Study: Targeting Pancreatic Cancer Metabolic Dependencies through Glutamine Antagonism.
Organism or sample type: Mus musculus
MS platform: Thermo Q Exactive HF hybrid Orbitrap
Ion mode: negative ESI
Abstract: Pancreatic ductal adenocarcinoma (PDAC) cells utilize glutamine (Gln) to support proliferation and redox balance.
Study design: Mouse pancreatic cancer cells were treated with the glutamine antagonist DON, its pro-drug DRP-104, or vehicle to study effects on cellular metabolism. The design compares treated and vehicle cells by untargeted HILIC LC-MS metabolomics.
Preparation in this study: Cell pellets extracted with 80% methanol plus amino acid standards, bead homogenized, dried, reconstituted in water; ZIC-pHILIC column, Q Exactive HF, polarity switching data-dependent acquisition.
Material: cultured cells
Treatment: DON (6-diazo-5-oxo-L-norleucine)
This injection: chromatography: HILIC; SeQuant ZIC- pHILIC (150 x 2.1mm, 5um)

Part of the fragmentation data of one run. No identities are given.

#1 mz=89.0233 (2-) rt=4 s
54.198|1% 59.013|1% 61.628|1% 71.013|3% 71.938|1% 78.028|2% 78.033|1% 78.044|3% 78.053|5% 78.059|2% 78.063|2% 78.068|2% 78.076|5% 78.081|2% 78.088|4% 78.093|1% 78.101|1% 87.008|2% 89.023|100% 93.798|1% 94.724|1%

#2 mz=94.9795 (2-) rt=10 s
76.969|100% 78.059|6% 78.070|5% 94.980|65%

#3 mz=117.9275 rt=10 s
78.028|6% 78.035|6% 78.047|18% 78.058|34% 78.062|9% 78.068|18% 78.073|12% 78.081|41% 78.089|10% 78.094|17% 100.925|50% 110.090|14% 110.099|5% 117.928|100%

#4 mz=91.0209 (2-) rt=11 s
59.966|10% 74.990|68% 75.961|6% 78.081|4% 91.021|13% 93.000|100%

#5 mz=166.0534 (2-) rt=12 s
78.037|2% 78.046|3% 78.056|2% 78.061|6% 78.071|6% 78.078|3% 78.083|8% 78.095|3% 79.956|49% 110.475|2% 121.942|2% 121.959|6% 121.970|3% 121.979|2% 121.989|9% 122.002|2% 122.013|6% 122.074|2% 166.054|100%

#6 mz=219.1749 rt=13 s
78.014|1% 78.049|3% 78.059|7% 78.071|8% 78.079|3% 78.085|4% 78.093|3% 110.140|2% 110.148|3% 121.966|7% 121.985|11% 122.003|3% 122.014|4% 122.029|3% 122.074|1% 182.090|2% 214.843|2% 219.175|100%

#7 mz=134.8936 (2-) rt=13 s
51.732|16% 73.608|18% 78.045|20% 78.049|25% 78.060|75% 78.070|76% 78.078|39% 78.084|47% 78.091|42% 92.024|24% 109.950|22% 109.958|32% 121.941|27% 121.963|85% 121.982|97% 121.998|28% 122.008|79% 122.023|24% 122.033|22% 134.894|100% 150.018|15%

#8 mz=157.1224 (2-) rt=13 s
67.418|3% 78.023|3% 78.035|4% 78.047|6% 78.057|13% 78.063|5% 78.069|13% 78.077|7% 78.083|13% 78.091|6% 93.794|3% 95.143|3% 109.865|4% 109.875|6% 109.882|4% 114.922|3% 119.425|3% 121.940|6% 121.963|17% 121.985|24% 122.000|8% 122.011|12% 122.027|7% 139.766|3% 157.123|100%

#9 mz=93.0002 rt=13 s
59.966|11% 61.930|4% 65.039|5% 74.990|60% 76.969|10% 76.987|22% 78.045|6% 78.049|5% 78.055|14% 78.061|13% 78.067|7% 78.071|10% 78.075|13% 78.081|20% 78.088|9% 78.093|7% 93.000|100%

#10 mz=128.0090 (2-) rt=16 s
69.642|16% 75.974|17% 78.035|21% 78.046|44% 78.056|64% 78.061|39% 78.066|31% 78.071|56% 78.079|70% 78.085|24% 78.091|36% 93.371|17% 93.786|19% 93.792|17% 95.184|24% 100.331|18% 109.804|25% 109.812|19% 121.917|18% 121.939|26% 121.958|76% 121.968|25% 121.977|51% 121.988|73% 122.002|82% 122.013|26% 122.027|25% 128.009|100%

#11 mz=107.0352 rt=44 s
65.013|98% 66.009|7% 78.045|5% 78.055|13% 78.061|7% 78.067|11% 78.072|8% 78.080|20% 78.089|6% 78.094|5% 107.035|100%

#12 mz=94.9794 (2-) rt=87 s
76.969|100% 78.057|7% 78.083|5% 94.980|56%

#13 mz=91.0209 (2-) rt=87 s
59.966|14% 74.990|68% 75.961|5% 78.052|4% 78.058|9% 78.067|10% 78.079|13% 78.092|6% 91.021|8% 93.000|100% 95.195|4%

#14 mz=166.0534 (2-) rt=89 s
78.047|2% 78.060|4% 78.067|3% 78.077|4% 78.083|4% 78.093|3% 79.956|58% 121.956|3% 121.967|3% 121.981|7% 122.001|5% 166.054|100%

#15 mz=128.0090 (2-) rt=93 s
78.024|15% 78.049|25% 78.056|25% 78.061|50% 78.068|43% 78.073|26% 78.083|70% 78.091|35% 78.116|13% 91.284|12% 93.794|18% 109.943|17% 109.950|17% 110.001|12% 121.898|17% 121.907|15% 121.938|21% 121.961|71% 121.970|24% 121.984|100% 122.002|51% 122.013|29% 122.030|27% 128.009|77%

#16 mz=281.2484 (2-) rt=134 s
54.207|1% 78.036|1% 78.048|1% 78.055|2% 78.061|3% 78.064|2% 78.067|2% 78.073|4% 78.081|4% 78.092|2% 93.794|1% 95.094|1% 109.701|2% 109.708|1% 121.899|1% 121.939|1% 121.953|2% 121.962|5% 121.975|2% 121.986|6% 121.996|2% 122.004|4% 122.032|1% 124.057|1% 127.954|1% 127.963|1% 212.598|4% 281.249|100%

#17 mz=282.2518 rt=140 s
78.047|1% 78.055|1% 78.059|4% 78.067|2% 78.073|3% 78.082|4% 78.088|1% 78.093|1% 88.014|1% 109.929|1% 109.937|1% 121.941|1% 121.967|2% 121.973|1% 121.981|4% 121.993|4% 122.011|3% 122.030|1% 216.055|2% 240.843|1% 282.252|100%

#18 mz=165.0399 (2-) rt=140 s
74.990|13% 78.063|4% 78.068|6% 78.075|4% 78.079|5% 78.085|5% 93.000|9% 121.960|7% 121.977|5% 121.988|8% 122.008|7% 149.009|100% 165.040|26%

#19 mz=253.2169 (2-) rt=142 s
78.036|1% 78.047|3% 78.058|5% 78.068|3% 78.073|1% 78.081|6% 78.085|2% 78.093|2% 78.106|1% 80.516|1% 110.143|1% 110.150|2% 110.191|1% 121.911|2% 121.933|2% 121.944|2% 121.964|4% 121.983|6% 121.992|2% 122.000|2% 122.010|3% 122.025|2% 128.483|1% 151.791|1% 182.087|1% 215.950|2% 216.858|1% 253.217|100%

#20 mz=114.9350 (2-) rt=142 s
55.906|4% 60.561|4% 70.331|4% 73.595|4% 78.040|4% 78.049|7% 78.059|21% 78.064|4% 78.069|15% 78.074|9% 78.081|24% 78.094|8% 78.108|3% 79.996|4% 93.788|5% 103.616|4% 109.931|8% 109.938|7% 111.428|4% 114.935|100% 121.963|20% 121.984|27% 121.994|8% 122.000|5% 122.009|20%

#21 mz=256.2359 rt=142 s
78.045|1% 78.049|1% 78.052|1% 78.061|4% 78.072|3% 78.081|5% 78.086|2% 78.094|2% 78.104|1% 121.911|1% 121.935|2% 121.944|1% 121.956|2% 121.967|4% 121.978|2% 121.989|5% 122.007|5% 122.016|2% 122.032|2% 128.108|1% 212.051|4% 256.237|100%

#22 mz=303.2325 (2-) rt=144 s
59.013|3% 72.099|1% 78.039|2% 78.044|3% 78.049|3% 78.058|8% 78.068|6% 78.077|2% 78.081|9% 78.094|3% 78.115|2% 93.792|2% 103.103|1% 110.320|2% 110.329|2% 110.369|2% 121.944|2% 121.964|7% 121.984|11% 121.998|3% 122.008|8% 182.324|2% 205.196|3% 210.502|9% 236.548|2% 259.243|10% 285.222|2% 303.233|100%

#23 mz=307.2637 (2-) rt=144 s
56.844|1% 78.043|1% 78.048|2% 78.058|6% 78.068|3% 78.072|2% 78.081|7% 78.086|1% 78.088|1% 78.093|2% 93.790|1% 95.277|1% 96.959|2% 109.916|2% 109.923|2% 121.931|1% 121.941|2% 121.961|6% 121.980|6% 122.006|7% 122.015|2% 122.029|2% 171.150|1% 181.698|2% 193.296|1% 211.775|3% 245.688|1% 307.264|100%

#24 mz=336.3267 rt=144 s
78.047|2% 78.060|8% 78.063|2% 78.071|8% 78.082|8% 78.091|3% 78.096|2% 91.094|2% 121.940|2% 121.964|9% 121.973|2% 121.977|3% 121.988|11% 122.008|9% 122.016|2% 122.026|3% 127.925|3% 127.934|2% 164.880|2% 211.754|7% 336.328|100%

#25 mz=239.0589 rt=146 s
74.990|12% 78.050|4% 78.056|4% 78.061|9% 78.071|12% 78.079|6% 78.084|4% 78.088|5% 78.092|4% 93.000|10% 121.941|5% 121.962|13% 121.981|14% 121.997|9% 122.006|13% 122.032|4% 149.009|11% 223.028|100%

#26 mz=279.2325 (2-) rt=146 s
73.601|1% 78.023|1% 78.035|1% 78.048|2% 78.055|2% 78.060|6% 78.073|3% 78.077|2% 78.082|6% 78.091|3% 78.116|1% 109.945|1% 109.953|2% 109.982|1% 121.892|1% 121.942|2% 121.966|5% 121.979|2% 121.990|4% 121.998|2% 122.007|6% 122.027|1% 128.247|2% 181.750|2% 207.095|1% 213.779|2% 236.930|1% 279.233|100%

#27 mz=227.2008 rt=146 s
78.047|3% 78.060|9% 78.068|2% 78.073|6% 78.079|3% 78.084|7% 78.089|3% 78.095|3% 108.041|2% 121.939|3% 121.964|10% 121.980|5% 121.991|7% 122.001|2% 122.012|6% 122.020|3% 122.032|2% 127.957|3% 213.769|4% 216.915|2% 227.202|100%

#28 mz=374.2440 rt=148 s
75.086|1% 78.049|1% 78.061|3% 78.072|3% 78.077|1% 78.081|1% 78.086|1% 78.095|2% 121.944|1% 121.965|3% 121.988|4% 121.998|1% 122.006|2% 122.017|1% 122.034|1% 128.016|1% 128.026|1% 148.050|1% 189.103|1% 216.861|1% 232.109|5% 374.245|100%

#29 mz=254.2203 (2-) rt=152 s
52.263|1% 73.308|1% 78.034|2% 78.046|2% 78.050|2% 78.056|6% 78.068|3% 78.076|3% 78.082|7% 78.090|3% 93.790|2% 98.720|1% 104.493|1% 110.564|1% 110.572|1% 110.583|1% 121.931|1% 121.942|2% 121.954|3% 121.965|7% 121.987|8% 121.995|2% 122.003|6% 122.020|2% 122.030|2% 128.975|1% 211.917|6% 254.221|100%

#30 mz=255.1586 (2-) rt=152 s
78.061|55% 78.072|60% 78.081|67% 121.963|71% 121.986|100% 122.013|49% 212.217|47%

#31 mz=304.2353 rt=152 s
78.050|8% 78.058|6% 78.063|7% 78.071|15% 78.076|5% 78.081|12% 78.087|13% 78.096|5% 95.100|3% 95.106|4% 121.941|7% 121.965|20% 121.980|6% 121.991|21% 122.010|18% 122.022|4% 122.031|4% 127.969|7% 127.978|4% 206.197|4% 212.215|15% 260.250|8% 273.335|3% 304.237|100%

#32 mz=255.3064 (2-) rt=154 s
78.061|57% 78.073|58% 78.081|63% 109.907|28% 121.941|25% 121.964|66% 121.986|100% 122.003|25% 122.013|35% 128.198|27% 213.107|35%

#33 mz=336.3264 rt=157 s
78.028|3% 78.048|5% 78.054|3% 78.058|10% 78.063|5% 78.073|5% 78.080|10% 78.086|5% 78.092|6% 121.940|4% 121.959|8% 121.970|8% 121.989|15% 122.002|6% 122.013|6% 122.027|3% 209.802|13% 209.826|7% 220.041|3% 336.328|100%

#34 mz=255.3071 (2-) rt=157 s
121.964|68% 121.985|100%

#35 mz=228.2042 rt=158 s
57.920|2% 78.020|2% 78.025|2% 78.032|2% 78.037|2% 78.045|3% 78.056|9% 78.061|3% 78.067|6% 78.076|4% 78.082|11% 78.090|4% 95.107|2% 121.937|4% 121.959|11% 121.983|13% 121.998|6% 122.010|7% 122.026|4% 127.973|4% 213.755|5% 228.205|100%

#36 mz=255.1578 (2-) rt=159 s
78.061|79% 78.074|74% 78.083|87% 121.960|70% 121.984|100% 121.996|67% 122.014|51% 210.923|60%

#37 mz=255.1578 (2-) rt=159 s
78.058|100% 78.068|90% 78.082|87% 121.958|88% 121.978|92% 122.005|100%

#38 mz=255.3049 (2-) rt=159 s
78.057|88% 78.070|97% 78.074|40% 78.079|51% 78.084|39% 78.093|46% 109.898|42% 121.957|45% 121.968|64% 121.980|100% 121.991|73% 122.009|97% 213.114|60%

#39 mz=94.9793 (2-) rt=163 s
76.969|100% 78.059|9% 78.064|6% 78.072|7% 78.081|10% 78.091|5% 94.980|66%

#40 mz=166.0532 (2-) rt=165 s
78.024|3% 78.048|4% 78.057|7% 78.071|8% 78.083|9% 78.094|3% 79.956|54% 80.964|2% 110.624|3% 110.634|3% 121.943|3% 121.960|8% 121.977|4% 121.988|11% 122.000|4% 122.011|6% 166.054|100%

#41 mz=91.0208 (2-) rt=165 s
59.966|13% 74.990|71% 75.961|6% 78.061|7% 78.071|11% 78.083|9% 91.021|8% 93.000|100%

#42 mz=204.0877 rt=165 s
76.951|8% 78.031|3% 78.047|5% 78.058|13% 78.064|2% 78.066|4% 78.071|12% 78.082|11% 78.086|5% 78.095|4% 95.077|3% 121.940|4% 121.964|12% 121.973|4% 121.977|4% 121.988|15% 122.007|12% 122.016|4% 122.035|4% 122.074|3% 127.889|3% 127.933|5% 151.156|3% 204.088|100%

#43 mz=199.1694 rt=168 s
60.898|3% 69.976|3% 78.045|5% 78.050|5% 78.057|21% 78.071|17% 78.076|6% 78.081|21% 78.092|10% 94.971|4% 99.033|3% 121.913|4% 121.940|5% 121.966|14% 121.981|22% 122.001|14% 122.012|6% 122.021|4% 122.032|6% 199.170|100%

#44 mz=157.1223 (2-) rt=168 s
53.284|3% 54.216|3% 62.461|2% 78.036|3% 78.048|8% 78.059|14% 78.070|12% 78.076|13% 78.085|9% 78.089|5% 78.108|3% 87.736|2% 95.551|3% 110.137|5% 110.144|6% 121.936|5% 121.945|4% 121.950|3% 121.968|9% 121.980|11% 121.991|14% 122.009|14% 122.017|7% 157.123|100% 165.368|3%

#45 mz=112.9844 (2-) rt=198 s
68.995|100% 78.060|4% 78.074|5% 78.085|5% 121.990|7% 122.011|6%

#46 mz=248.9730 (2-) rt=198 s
66.450|2% 78.038|2% 78.048|3% 78.052|2% 78.057|3% 78.061|9% 78.071|6% 78.079|7% 78.084|8% 78.090|5% 78.095|2% 93.596|2% 110.006|2% 110.014|4% 110.053|2% 121.940|2% 121.957|4% 121.967|9% 121.985|9% 122.000|9% 122.009|8% 122.022|4% 158.709|2% 181.855|3% 188.905|2% 215.156|3% 215.176|2% 248.973|100%

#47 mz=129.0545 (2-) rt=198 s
58.058|16% 61.232|15% 77.300|18% 78.030|16% 78.050|23% 78.059|44% 78.064|54% 78.073|100% 78.081|37% 78.085|83% 78.096|33% 95.084|29% 96.331|17% 109.687|29% 109.695|37% 121.946|20% 121.966|93% 121.974|33% 121.983|42% 121.994|92% 122.006|47% 122.016|30% 122.029|19%

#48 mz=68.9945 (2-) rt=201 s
51.490|1% 64.296|1% 68.995|100% 78.050|3% 78.055|2% 78.062|3% 78.069|2% 78.078|5% 78.084|4% 78.088|2% 78.093|2%

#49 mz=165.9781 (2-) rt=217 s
57.975|10% 78.063|2% 78.071|2% 78.077|2% 78.082|2% 79.956|44% 80.964|2% 102.034|2% 121.962|2% 121.989|4% 122.010|3% 134.006|22% 165.978|100%

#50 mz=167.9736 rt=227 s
57.975|4% 59.970|4% 78.046|1% 78.053|1% 78.057|1% 78.063|3% 78.073|3% 78.081|2% 78.087|1% 78.095|1% 81.952|2% 102.034|2% 121.939|1% 121.952|1% 121.960|2% 121.972|2% 121.981|2% 121.993|3% 122.009|3% 122.035|1% 134.006|12% 136.002|11% 167.974|100%

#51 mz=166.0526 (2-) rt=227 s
57.975|27% 76.166|5% 78.046|10% 78.054|13% 78.058|33% 78.066|11% 78.072|16% 78.077|12% 78.083|25% 78.088|7% 78.093|13% 79.956|55% 110.107|11% 121.953|8% 121.962|33% 121.978|19% 121.988|21% 121.999|17% 122.010|20% 122.029|8% 128.424|8% 128.434|7% 128.484|5% 134.006|58% 151.735|7% 166.054|100%
